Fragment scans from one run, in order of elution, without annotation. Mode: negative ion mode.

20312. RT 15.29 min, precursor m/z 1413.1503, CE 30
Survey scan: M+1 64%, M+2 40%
ProductMz,I
281.2483,100
281.2844,7
295.2631,67
295.3017,7
456.9163,6
756.5516,51
757.5554,10

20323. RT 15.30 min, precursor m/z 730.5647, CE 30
ProductMz,I
140.0117,4
255.2329,9
267.2330,100
268.2364,6
281.2486,5
282.2521,4
283.2641,34
295.2641,19
480.3094,4

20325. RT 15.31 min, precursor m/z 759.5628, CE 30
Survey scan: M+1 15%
ProductMz,I
140.0127,7
281.2487,60
282.2519,100
282.2906,5
283.2551,60
284.2591,18
295.2641,38
296.2678,54
297.2714,41
298.2753,11
759.5649,33

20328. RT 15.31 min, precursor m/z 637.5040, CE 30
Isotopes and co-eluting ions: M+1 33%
ProductMz,I
282.9093,100
348.0959,83
443.3622,89
571.0905,79

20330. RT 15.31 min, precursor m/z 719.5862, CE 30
ProductMz,I
113.0244,21
152.9950,6
269.2482,100
269.2812,8
270.2518,64
277.2130,5
281.2483,10
289.1135,5
293.0715,6
330.1069,5
361.1339,14
435.7498,6
467.2900,6

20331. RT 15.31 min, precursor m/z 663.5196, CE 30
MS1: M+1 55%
ProductMz,I
94.1771,100
240.4795,87
586.4805,94

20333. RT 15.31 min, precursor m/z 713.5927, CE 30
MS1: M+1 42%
ProductMz,I
133.2595,73
180.5100,74
204.7861,99
265.2163,100
666.5742,78

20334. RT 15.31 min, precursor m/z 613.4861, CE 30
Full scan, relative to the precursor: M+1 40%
ProductMz,I
65.8722,79
76.8332,79
111.4213,100
121.8065,98
240.7462,94
250.6500,90

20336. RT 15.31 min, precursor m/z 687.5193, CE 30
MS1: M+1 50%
ProductMz,I
110.1069,88
111.0057,94
181.0320,97
414.7275,100

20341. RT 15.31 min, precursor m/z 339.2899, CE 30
ProductMz,I
339.2898,100
841.4932,15
1157.6300,17
1330.2961,16
1491.7284,17

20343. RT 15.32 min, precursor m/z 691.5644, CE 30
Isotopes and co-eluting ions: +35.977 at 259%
ProductMz,I
142.6092,94
541.4135,100

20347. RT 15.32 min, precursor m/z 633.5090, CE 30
ProductMz,I
121.0296,100
127.8542,27
143.9476,27
199.9640,25
248.9946,27
411.3706,31
414.4761,28
423.2076,28

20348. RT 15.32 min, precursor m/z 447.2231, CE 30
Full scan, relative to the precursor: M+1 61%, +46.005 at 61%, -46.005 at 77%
ProductMz,I
57.0347,79
59.0137,100
153.3553,79
188.3214,79

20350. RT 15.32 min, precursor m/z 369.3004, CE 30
ProductMz,I
50.0649,25
59.0138,31
160.8865,21
305.7793,23
348.3773,22
369.3046,100

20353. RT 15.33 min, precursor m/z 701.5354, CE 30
ProductMz,I
241.2173,34
267.2329,12
281.2486,100
282.2519,5
438.2992,8

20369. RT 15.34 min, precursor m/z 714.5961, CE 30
ProductMz,I
213.0174,29
265.2174,100

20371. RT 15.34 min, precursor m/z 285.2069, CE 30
ProductMz,I
59.0139,64
69.0394,35
72.9302,28
72.9622,27
118.1275,27
249.7603,28
285.2080,100

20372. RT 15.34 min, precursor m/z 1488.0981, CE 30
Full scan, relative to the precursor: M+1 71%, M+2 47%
ProductMz,I
231.2788,5
267.2333,89
267.2701,7
281.2484,100
282.2512,9
283.2648,27
295.2647,49
614.5493,5
730.5430,26
731.5422,8
756.5552,35
1087.0859,5

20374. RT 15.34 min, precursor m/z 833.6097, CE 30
ProductMz,I
122.9855,5
168.0430,49
281.2484,6
773.6165,100
774.6251,14

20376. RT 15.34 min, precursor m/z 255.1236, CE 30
ProductMz,I
87.0090,100

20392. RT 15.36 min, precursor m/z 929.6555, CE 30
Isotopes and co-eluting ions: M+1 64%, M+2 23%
ProductMz,I
141.0169,100
168.0430,10
702.5306,4
773.6172,38
795.6008,6

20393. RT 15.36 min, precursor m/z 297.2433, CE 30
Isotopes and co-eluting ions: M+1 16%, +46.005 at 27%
ProductMz,I
297.1738,6
297.2031,6
297.2440,100
297.2811,20

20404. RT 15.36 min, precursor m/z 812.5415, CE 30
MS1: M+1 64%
ProductMz,I
84.9766,5
267.2332,100
268.2369,7
281.2482,12
283.2637,36
295.2663,11
307.2686,6
308.2696,7
403.2665,6
417.2799,10
480.3060,7
730.5440,21

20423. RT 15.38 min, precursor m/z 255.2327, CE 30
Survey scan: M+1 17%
ProductMz,I
255.1236,1
255.1616,1
255.1973,11
255.2325,100
255.2589,1
255.2685,1

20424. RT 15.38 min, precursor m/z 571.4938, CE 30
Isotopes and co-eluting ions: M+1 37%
ProductMz,I
98.3625,87
103.9607,91
108.4859,90
140.9008,100
495.0298,94

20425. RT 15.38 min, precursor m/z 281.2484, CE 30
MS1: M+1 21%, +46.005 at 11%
ProductMz,I
56.9319,1
281.2487,100

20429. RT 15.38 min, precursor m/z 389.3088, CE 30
ProductMz,I
59.0139,100
67.1071,4
80.7774,4
96.2994,4
103.1245,4
228.5430,4
234.1392,5

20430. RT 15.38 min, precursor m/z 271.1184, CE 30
ProductMz,I
87.0092,41
271.1201,100

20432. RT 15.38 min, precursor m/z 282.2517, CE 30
ProductMz,I
69.4201,8
83.0165,9
95.4981,9
282.2520,100

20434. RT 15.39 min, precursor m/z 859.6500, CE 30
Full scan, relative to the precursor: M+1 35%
ProductMz,I
281.2490,100
295.2646,51
333.9118,48
732.3821,57
785.6016,62

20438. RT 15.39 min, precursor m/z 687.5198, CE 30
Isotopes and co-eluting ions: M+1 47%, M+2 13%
ProductMz,I
101.6329,100
139.7462,93
353.0705,91
548.0251,93

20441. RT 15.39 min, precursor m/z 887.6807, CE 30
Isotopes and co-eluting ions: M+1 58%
ProductMz,I
115.0399,100
133.1028,39
208.9779,36
223.1488,44
474.8882,42
655.5935,45

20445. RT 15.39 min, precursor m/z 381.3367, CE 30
ProductMz,I
381.3357,100
577.9128,15
734.5864,15
1512.0366,17

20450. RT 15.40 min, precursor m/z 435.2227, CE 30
ProductMz,I
55.9370,50
59.0140,100
75.0912,50
93.9952,52
97.0664,63
102.1211,53
399.7144,55

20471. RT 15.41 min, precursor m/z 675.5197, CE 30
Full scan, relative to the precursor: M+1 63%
ProductMz,I
81.7795,100
86.9066,93
144.3651,91
188.6789,94
261.2743,97

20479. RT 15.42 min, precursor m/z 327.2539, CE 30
ProductMz,I
59.0138,32
84.8132,15
95.0120,19
101.4110,17
305.6011,20
327.2568,100

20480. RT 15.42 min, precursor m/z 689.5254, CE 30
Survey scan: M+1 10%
ProductMz,I
88.2407,87
113.7538,88
275.7505,84
293.2828,88
359.1043,100

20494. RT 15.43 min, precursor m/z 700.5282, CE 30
ProductMz,I
204.0885,4
239.2029,17
253.2168,30
267.2326,100
267.2660,7
268.2381,6
274.9059,5
281.2488,8
432.2912,5
450.3037,9
700.5260,12

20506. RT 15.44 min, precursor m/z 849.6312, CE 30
ProductMz,I
168.0430,45
169.0471,7
281.2491,6
282.2517,6
283.2617,4
773.6113,6
774.6219,27
775.6245,100
776.6274,5

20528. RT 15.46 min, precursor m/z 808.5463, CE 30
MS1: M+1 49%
ProductMz,I
279.2328,100
280.2377,4
446.3020,4
464.3142,9
726.5441,19

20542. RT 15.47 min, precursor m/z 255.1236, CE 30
ProductMz,I
67.0233,60
255.1229,100

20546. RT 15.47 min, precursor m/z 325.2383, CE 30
ProductMz,I
113.9247,42
262.1429,49
325.2370,100

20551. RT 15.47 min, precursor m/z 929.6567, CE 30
ProductMz,I
141.0163,100
199.8334,20
255.0812,20
657.3595,19
773.6180,23
916.2539,19

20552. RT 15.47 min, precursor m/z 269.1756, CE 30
ProductMz,I
261.2716,88
269.1793,100

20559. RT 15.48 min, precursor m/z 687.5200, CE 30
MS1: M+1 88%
ProductMz,I
241.2174,100
464.3155,9

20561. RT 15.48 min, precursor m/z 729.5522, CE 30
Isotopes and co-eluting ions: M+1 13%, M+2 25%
ProductMz,I
140.0125,6
239.2027,6
267.2328,100
268.2355,5
269.2516,4
279.2321,11
280.2362,23
281.2435,31
282.2438,12
283.2648,34
295.2652,6
480.3123,5

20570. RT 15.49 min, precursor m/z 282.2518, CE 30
ProductMz,I
54.3615,8
70.4531,8
78.7988,9
87.5912,8
163.4617,7
165.2661,8
231.8761,8
238.5141,8
282.2524,100

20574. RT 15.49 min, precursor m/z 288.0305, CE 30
ProductMz,I
59.0138,100
185.9638,6
203.9741,9
227.9737,13

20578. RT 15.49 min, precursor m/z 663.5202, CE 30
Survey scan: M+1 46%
ProductMz,I
79.3411,94
100.1689,100
109.8283,91
136.0215,92
197.1749,98

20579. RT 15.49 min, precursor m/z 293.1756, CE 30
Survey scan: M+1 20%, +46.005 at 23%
ProductMz,I
63.9251,24
193.1602,100
249.1862,59
293.1787,57

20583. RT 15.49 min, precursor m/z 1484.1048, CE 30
ProductMz,I
279.2333,100
280.2350,21
281.2508,7
297.2816,11
298.2845,6
726.5425,16
727.5437,7
756.5604,10
757.5651,8

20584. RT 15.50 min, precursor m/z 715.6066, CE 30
ProductMz,I
78.9588,28
140.0118,100
241.2178,13
242.2202,8
281.2484,8
282.2522,6

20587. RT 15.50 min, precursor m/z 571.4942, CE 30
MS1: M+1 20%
ProductMz,I
64.4331,86
77.3764,87
139.4709,100
179.9706,89

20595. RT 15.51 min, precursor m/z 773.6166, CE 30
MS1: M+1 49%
ProductMz,I
85.9582,5
168.0430,80
281.2482,6
773.6176,100

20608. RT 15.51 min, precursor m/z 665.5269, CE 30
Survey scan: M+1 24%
ProductMz,I
102.2435,78
158.9753,82
166.0314,80
606.5455,100

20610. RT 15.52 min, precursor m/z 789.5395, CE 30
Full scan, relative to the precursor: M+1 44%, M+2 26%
ProductMz,I
279.2340,100
281.2482,28
397.0067,16
640.0563,16
726.5513,17
729.5522,22

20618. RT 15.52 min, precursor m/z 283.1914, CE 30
ProductMz,I
283.1975,1
283.2642,100

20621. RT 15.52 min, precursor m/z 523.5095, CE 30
ProductMz,I
61.9882,48
77.2476,34
104.3119,39
245.3144,34
256.4267,37
370.3746,40
523.5053,100

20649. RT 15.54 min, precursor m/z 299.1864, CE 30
ProductMz,I
59.0138,84
65.9123,30
87.0087,32
101.0869,35
217.0043,41
239.1281,30
287.0128,31
299.1889,100

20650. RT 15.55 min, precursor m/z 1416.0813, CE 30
ProductMz,I
241.2178,71
279.1941,4
279.2330,100
280.2375,4
446.3044,7
464.3159,13
688.5312,21
689.5305,5
726.5428,30
1118.2350,5

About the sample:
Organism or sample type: Caenorhabditis elegans
MS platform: Thermo Orbitrap ID-X Tribrid
Time: day 1 adult
Material: whole worms (day 1 adults)
Medium: NGM plates with OP50, 51 mM NaCl
Method: negative mode lipidomics, C18
Genotype: wild type
Sample: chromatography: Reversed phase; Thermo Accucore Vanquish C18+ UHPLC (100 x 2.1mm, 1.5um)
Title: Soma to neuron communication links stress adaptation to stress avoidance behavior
